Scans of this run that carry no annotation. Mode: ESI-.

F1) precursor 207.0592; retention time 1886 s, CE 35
moz = [74.0410, 173.1334, 189.1874];
int = [43, 100, 11];

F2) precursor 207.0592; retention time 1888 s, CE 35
moz = [74.0481, 134.1059, 163.1453, 173.0949, 189.1326];
int = [41, 3, 4, 100, 7];

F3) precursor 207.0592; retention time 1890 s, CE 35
moz = [74.0862, 163.1650, 173.0312, 189.1646];
int = [40, 4, 100, 10];

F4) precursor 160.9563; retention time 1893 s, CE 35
moz = [125.0310];
int = [100];

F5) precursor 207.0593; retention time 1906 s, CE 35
moz = [74.0557, 173.1095, 189.1002];
int = [37, 100, 9];

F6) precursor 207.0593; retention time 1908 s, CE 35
moz = [74.0896, 134.0637, 163.0858, 173.0868, 189.0954];
int = [35, 4, 3, 100, 7];

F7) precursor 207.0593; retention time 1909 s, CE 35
moz = [73.9895, 173.0395, 189.0734];
int = [32, 100, 9];

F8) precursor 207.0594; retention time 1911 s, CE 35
moz = [74.0068, 163.0962, 173.1099, 189.1096];
int = [40, 4, 100, 9];

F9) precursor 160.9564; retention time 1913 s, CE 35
moz = [125.0619];
int = [100];

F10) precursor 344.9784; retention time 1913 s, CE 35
moz = [280.9982];
int = [100];

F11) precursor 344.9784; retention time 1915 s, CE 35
moz = [280.9909];
int = [100];

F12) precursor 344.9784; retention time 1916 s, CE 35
moz = [280.9933];
int = [100];

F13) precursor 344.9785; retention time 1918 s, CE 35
moz = [281.0068];
int = [100];

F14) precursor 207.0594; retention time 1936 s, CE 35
moz = [74.0165, 84.0564, 162.9530, 173.0349, 189.1192];
int = [43, 6, 3, 100, 13];

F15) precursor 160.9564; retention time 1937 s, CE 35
moz = [125.0808];
int = [100];

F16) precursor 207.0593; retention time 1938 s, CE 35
moz = [74.0071, 173.1049, 189.1420];
int = [40, 100, 9];

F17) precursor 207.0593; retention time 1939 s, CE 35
moz = [74.0366, 173.1699, 189.0205];
int = [49, 100, 14];

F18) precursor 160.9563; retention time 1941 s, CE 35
moz = [125.0638];
int = [100];

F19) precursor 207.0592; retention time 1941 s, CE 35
moz = [72.0146, 74.0029, 173.0815, 189.0152];
int = [4, 41, 100, 10];

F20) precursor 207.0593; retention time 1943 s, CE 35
moz = [74.0349, 173.1183, 189.1005];
int = [39, 100, 10];

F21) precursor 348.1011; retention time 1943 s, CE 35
moz = [207.0492, 304.1474];
int = [100, 84];

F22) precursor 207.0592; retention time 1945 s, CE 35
moz = [74.0323, 173.1555, 189.1065];
int = [37, 100, 6];

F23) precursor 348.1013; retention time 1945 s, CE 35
moz = [207.0688, 304.0371];
int = [100, 86];

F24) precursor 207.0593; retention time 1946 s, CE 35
moz = [74.0028, 134.1555, 163.0912, 173.0864, 189.1148];
int = [35, 3, 4, 100, 9];

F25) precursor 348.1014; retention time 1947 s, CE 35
moz = [207.0427, 304.0517];
int = [100, 83];

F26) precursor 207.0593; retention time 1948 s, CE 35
moz = [73.9591, 134.0961, 173.1282, 189.0349];
int = [40, 3, 100, 9];

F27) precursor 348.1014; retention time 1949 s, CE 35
moz = [207.1462, 304.0451];
int = [100, 81];

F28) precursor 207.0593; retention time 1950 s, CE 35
moz = [74.0635, 84.0212, 173.1122, 189.1464];
int = [31, 4, 100, 10];

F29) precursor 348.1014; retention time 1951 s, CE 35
moz = [207.0629, 303.9993];
int = [100, 82];

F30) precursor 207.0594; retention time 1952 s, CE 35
moz = [74.0283, 173.1437, 189.1263];
int = [35, 100, 12];

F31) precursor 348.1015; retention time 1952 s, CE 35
moz = [207.0768, 304.0781];
int = [100, 78];

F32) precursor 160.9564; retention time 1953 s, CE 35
moz = [125.0725];
int = [100];

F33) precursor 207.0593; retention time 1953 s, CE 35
moz = [74.0827, 173.1593, 189.1135];
int = [37, 100, 11];

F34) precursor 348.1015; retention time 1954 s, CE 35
moz = [207.0692, 304.0992];
int = [100, 80];

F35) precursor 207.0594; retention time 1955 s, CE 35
moz = [74.0655, 134.1635, 173.0546, 189.1441];
int = [33, 4, 100, 10];

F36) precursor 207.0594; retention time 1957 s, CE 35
moz = [74.0185, 134.0904, 162.8702, 173.0625, 189.1089];
int = [40, 3, 3, 100, 6];

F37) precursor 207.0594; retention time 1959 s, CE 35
moz = [73.9723, 173.0378, 189.1682];
int = [46, 100, 11];

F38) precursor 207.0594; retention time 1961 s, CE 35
moz = [73.9669, 134.1290, 173.0923, 189.0416];
int = [32, 3, 100, 8];

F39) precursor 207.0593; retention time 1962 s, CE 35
moz = [74.1035, 173.0683, 189.1820];
int = [32, 100, 9];

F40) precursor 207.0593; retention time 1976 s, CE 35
moz = [74.0286, 173.1051, 189.0211];
int = [46, 100, 11];

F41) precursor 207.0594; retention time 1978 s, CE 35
moz = [74.1054, 173.1050, 189.0809];
int = [42, 100, 6];

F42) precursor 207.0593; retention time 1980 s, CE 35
moz = [74.0046, 84.0968, 134.1639, 173.0582, 189.0725];
int = [46, 3, 5, 100, 14];

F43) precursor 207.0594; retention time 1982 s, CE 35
moz = [74.0307, 134.0767, 173.1020, 189.0056];
int = [34, 3, 100, 6];

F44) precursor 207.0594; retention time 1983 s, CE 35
moz = [74.0819, 173.1215, 189.1252];
int = [34, 100, 7];

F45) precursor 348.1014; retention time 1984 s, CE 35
moz = [207.0722, 304.0847];
int = [100, 79];

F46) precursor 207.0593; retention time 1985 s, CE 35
moz = [73.9952, 173.0745, 189.1428];
int = [39, 100, 9];

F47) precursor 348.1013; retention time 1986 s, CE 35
moz = [207.0827, 304.0713];
int = [100, 82];

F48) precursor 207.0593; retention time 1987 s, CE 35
moz = [74.0542, 84.0547, 134.0843, 173.1042, 189.0038];
int = [36, 3, 4, 100, 10];

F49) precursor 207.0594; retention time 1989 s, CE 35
moz = [74.0387, 173.0649, 189.0951];
int = [42, 100, 9];

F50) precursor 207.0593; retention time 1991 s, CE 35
moz = [173.0627, 189.1200];
int = [100, 9];

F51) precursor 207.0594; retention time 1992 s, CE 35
moz = [74.0031, 84.1176, 173.0854, 189.0950];
int = [39, 3, 100, 17];

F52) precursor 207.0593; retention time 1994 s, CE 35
moz = [74.0367, 84.0555, 134.1236, 173.1402];
int = [36, 3, 4, 100];

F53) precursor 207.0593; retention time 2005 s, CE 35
moz = [74.0269, 84.0552, 134.1387, 173.1371, 189.0204];
int = [37, 3, 4, 100, 6];

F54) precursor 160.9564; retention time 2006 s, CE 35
moz = [125.0351];
int = [100];

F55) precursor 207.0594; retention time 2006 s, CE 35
moz = [74.0751, 173.1300, 189.0880];
int = [38, 100, 9];

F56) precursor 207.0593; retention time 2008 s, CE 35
moz = [74.0276, 83.9625, 173.1524, 189.0590];
int = [39, 5, 100, 7];

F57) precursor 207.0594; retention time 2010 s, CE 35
moz = [74.0162, 173.0806, 189.1071];
int = [28, 100, 6];

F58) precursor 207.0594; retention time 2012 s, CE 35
moz = [74.0785, 134.1280, 173.1552, 189.0952];
int = [40, 4, 100, 8];

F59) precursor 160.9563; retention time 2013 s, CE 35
moz = [125.0715];
int = [100];

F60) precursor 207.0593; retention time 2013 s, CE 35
moz = [74.0190, 134.1114, 163.0417, 173.1763, 189.1003];
int = [36, 3, 4, 100, 8];

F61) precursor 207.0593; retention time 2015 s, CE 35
moz = [74.0784, 83.9058, 173.1208, 189.1365];
int = [43, 3, 100, 11];

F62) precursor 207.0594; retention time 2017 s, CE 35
moz = [73.9644, 173.0477, 189.0375];
int = [42, 100, 10];

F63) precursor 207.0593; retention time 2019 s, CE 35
moz = [74.0437, 134.0970, 173.1482, 189.0890];
int = [37, 4, 100, 12];

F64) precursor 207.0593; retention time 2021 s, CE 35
moz = [74.0225, 83.9925, 173.0542, 189.0478];
int = [36, 4, 100, 9];

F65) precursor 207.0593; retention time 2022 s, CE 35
moz = [73.9991, 134.1540, 173.0487, 189.0513];
int = [33, 3, 100, 9];

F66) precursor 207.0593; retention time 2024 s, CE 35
moz = [73.9832, 173.0576, 189.1592];
int = [40, 100, 8];

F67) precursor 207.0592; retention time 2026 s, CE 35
moz = [74.0029, 163.0056, 173.0711, 189.1379];
int = [33, 4, 100, 9];

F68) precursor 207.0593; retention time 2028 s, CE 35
moz = [74.1090, 173.0751, 189.0396];
int = [35, 100, 6];

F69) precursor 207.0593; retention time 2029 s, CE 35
moz = [74.0509, 173.0686, 189.0542];
int = [40, 100, 9];

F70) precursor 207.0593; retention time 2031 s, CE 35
moz = [74.0886, 173.1443, 189.1064];
int = [38, 100, 10];

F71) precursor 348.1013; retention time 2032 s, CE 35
moz = [207.0555, 304.0540];
int = [100, 87];

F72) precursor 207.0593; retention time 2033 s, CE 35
moz = [73.9820, 173.1512, 189.0910];
int = [35, 100, 10];

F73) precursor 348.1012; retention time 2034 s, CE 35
moz = [207.0444, 304.0516];
int = [100, 76];

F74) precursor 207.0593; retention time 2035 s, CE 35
moz = [74.0844, 134.1295, 173.1109, 189.1672];
int = [42, 3, 100, 10];

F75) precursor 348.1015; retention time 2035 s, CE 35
moz = [207.0779, 304.0594];
int = [100, 87];

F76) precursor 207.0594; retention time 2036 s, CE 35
moz = [74.0686, 173.0125, 189.1201];
int = [35, 100, 10];

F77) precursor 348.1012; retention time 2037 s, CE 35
moz = [207.0524, 304.0548];
int = [100, 79];

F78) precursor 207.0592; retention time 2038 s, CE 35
moz = [74.0232, 173.0611, 189.1115];
int = [34, 100, 7];

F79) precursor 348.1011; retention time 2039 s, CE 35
moz = [207.0749, 304.0923];
int = [100, 81];

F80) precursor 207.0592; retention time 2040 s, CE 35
moz = [74.0805, 134.1050, 162.9290, 173.0809, 189.0172];
int = [33, 3, 4, 100, 8];

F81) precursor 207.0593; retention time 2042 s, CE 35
moz = [73.9842, 173.0465, 189.1454];
int = [34, 100, 5];

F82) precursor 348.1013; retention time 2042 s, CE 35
moz = [207.1553, 304.0321];
int = [100, 85];

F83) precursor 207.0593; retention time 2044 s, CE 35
moz = [74.0638, 134.1510, 173.0270, 189.1448];
int = [42, 4, 100, 11];

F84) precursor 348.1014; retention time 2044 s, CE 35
moz = [207.0699, 304.1018];
int = [100, 83];

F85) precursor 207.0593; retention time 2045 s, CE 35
moz = [73.9929, 163.1360, 173.1221, 189.1224];
int = [36, 4, 100, 4];

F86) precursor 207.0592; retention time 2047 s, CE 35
moz = [72.0569, 74.0756, 172.9984, 189.1167];
int = [3, 38, 100, 10];

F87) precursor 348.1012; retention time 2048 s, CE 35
moz = [207.0962, 304.0967];
int = [100, 83];

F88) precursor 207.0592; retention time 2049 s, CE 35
moz = [74.0754, 134.1588, 163.1128, 173.1052, 189.0862];
int = [44, 5, 3, 100, 12];

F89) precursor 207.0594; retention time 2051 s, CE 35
moz = [73.9363, 173.0277, 189.0324];
int = [41, 100, 10];

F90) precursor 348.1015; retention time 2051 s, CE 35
moz = [207.0458, 304.0384];
int = [100, 86];

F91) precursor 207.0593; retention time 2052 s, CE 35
moz = [74.0054, 162.9537, 173.1433, 189.1384];
int = [45, 3, 100, 14];

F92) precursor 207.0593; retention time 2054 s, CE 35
moz = [74.0549, 173.0792, 189.1090];
int = [40, 100, 8];

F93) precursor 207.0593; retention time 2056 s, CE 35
moz = [74.0944, 173.1400, 189.1010];
int = [37, 100, 8];

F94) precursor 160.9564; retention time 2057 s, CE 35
moz = [124.9597];
int = [100];

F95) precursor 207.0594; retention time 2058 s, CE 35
moz = [72.0192, 74.0868, 134.1352, 173.1215, 189.1215];
int = [4, 43, 5, 100, 10];

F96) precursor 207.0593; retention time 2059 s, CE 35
moz = [74.0614, 134.1734, 163.0325, 173.1431, 189.1770];
int = [33, 4, 4, 100, 9];

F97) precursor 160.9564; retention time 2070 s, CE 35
moz = [124.9965];
int = [100];

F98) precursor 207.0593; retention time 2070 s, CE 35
moz = [74.0796, 84.0972, 173.0723, 189.0779];
int = [39, 4, 100, 10];

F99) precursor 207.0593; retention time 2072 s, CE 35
moz = [74.0985, 134.0762, 173.1388, 189.0532];
int = [48, 3, 100, 11];

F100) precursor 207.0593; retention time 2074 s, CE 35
moz = [73.9861, 134.0740, 173.0388, 189.0294];
int = [32, 4, 100, 12];

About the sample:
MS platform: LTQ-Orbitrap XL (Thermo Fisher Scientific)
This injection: blank injection
Title: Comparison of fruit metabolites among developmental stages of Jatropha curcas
